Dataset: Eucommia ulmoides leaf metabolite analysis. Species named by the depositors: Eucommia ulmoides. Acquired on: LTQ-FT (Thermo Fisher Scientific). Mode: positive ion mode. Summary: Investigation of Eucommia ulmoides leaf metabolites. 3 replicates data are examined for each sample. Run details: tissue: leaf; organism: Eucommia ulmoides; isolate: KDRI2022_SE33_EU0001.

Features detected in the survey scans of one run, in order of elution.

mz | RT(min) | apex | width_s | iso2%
1017.308 | 20.98 | 1.3e4 | 10 | -
473.097 | 21.00 | 2.1e4 | 13 | -
843.255 | 21.00 | 1.7e4 | 8 | -
411.132 | 21.00 | 1.6e4 | 13 | 34
371.134 | 21.00 | 1.5e4 | 13 | -
517.087 | 21.14 | 1.6e4 | 12 | -
309.998 | 21.17 | 3.2e4 | 12 | -
444.244 | 21.20 | 3.0e4 | 7 | -
386.202 | 21.20 | 2.1e4 | 10 | -
883.190 | 21.24 | 5.9e4 | 15 | 12
449.200 | 21.24 | 5.2e4 | 9 | -
883.158 | 21.24 | 4.9e4 | 16 | 11
235.177 | 21.24 | 4.2e4 | 48 | -
309.998 | 21.24 | 3.8e4 | 17 | -
905.191 | 21.24 | 2.5e4 | 21 | 18
905.237 | 21.24 | 2.5e4 | 9 | -
391.157 | 21.24 | 2.1e4 | 7 | -
441.591 | 21.24 | 2.0e4 | 13 | -
927.239 | 21.24 | 1.7e4 | 13 | -
441.604 | 21.24 | 1.7e4 | 11 | -
271.188 | 21.24 | 1.7e4 | 144 | -
905.208 | 21.24 | 1.7e4 | 9 | 27
773.174 | 21.24 | 1.5e4 | 13 | -
441.136 | 21.24 | 1.4e4 | 15 | -
1118.724 | 21.24 | 1.4e4 | 63 | -
773.215 | 21.26 | 7.8e4 | 13 | 12
811.420 | 21.26 | 3.3e4 | 99 | -
502.108 | 21.26 | 2.3e4 | 13 | -
795.197 | 21.26 | 2.3e4 | 9 | -
441.137 | 21.32 | 2.2e4 | 9 | -
235.180 | 21.36 | 7.8e4 | 17 | -
362.145 | 21.36 | 1.7e4 | 11 | -
415.124 | 21.45 | 7.6e4 | 11 | -
450.156 | 21.45 | 5.2e4 | 12 | -
450.147 | 21.45 | 4.8e4 | 15 | -
455.102 | 21.45 | 3.6e4 | 17 | -
887.245 | 21.45 | 3.5e4 | 10 | -
1163.306 | 21.45 | 2.9e4 | 17 | -
440.102 | 21.45 | 2.5e4 | 8 | -
590.139 | 21.45 | 1.9e4 | 17 | -
